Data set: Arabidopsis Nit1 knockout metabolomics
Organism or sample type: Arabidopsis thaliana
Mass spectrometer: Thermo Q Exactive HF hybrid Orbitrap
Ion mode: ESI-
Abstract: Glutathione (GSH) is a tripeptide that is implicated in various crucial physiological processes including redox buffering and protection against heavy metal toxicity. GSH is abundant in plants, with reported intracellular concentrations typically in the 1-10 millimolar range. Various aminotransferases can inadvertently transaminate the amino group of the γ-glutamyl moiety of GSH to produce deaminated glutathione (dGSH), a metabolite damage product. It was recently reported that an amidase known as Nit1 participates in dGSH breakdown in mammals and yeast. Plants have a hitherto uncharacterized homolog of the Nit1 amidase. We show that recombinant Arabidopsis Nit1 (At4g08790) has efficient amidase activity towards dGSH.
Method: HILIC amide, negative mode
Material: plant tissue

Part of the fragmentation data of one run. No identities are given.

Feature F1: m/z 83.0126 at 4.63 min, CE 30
# m/e	RelativeIntensity %
55.0176	76
67.2997	2
71.0126	4
83.0126	100

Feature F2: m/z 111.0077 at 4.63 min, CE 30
# m/e	RelativeIntensity %
55.0176	29
83.0126	100
111.0077	20

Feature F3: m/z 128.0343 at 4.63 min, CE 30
# m/e	RelativeIntensity %
82.0286	2
128.0343	100

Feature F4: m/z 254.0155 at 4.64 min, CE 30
# m/e	RelativeIntensity %
61.9871	100

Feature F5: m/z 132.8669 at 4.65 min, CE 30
# m/e	RelativeIntensity %
71.0126	1
72.9921	3
75.0075	2
115.0026	2
132.8669	100

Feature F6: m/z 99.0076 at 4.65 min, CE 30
# m/e	RelativeIntensity %
53.0020	5
71.0126	100
99.0074	10

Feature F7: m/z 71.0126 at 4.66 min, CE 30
# m/e	RelativeIntensity %
53.0020	10
68.9969	4
71.0126	100

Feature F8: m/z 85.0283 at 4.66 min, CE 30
# m/e	RelativeIntensity %
55.0176	100
57.0332	63
82.8670	5
85.0284	32

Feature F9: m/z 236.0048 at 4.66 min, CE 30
# m/e	RelativeIntensity %
61.9871	100
142.9977	10

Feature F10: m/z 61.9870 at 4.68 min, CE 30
# m/e	RelativeIntensity %
61.9871	100

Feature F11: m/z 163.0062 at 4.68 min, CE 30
# m/e	RelativeIntensity %
59.0126	3
80.9639	100
163.0063	20

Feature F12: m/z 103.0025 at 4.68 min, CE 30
# m/e	RelativeIntensity %
59.0125	100
103.0026	5
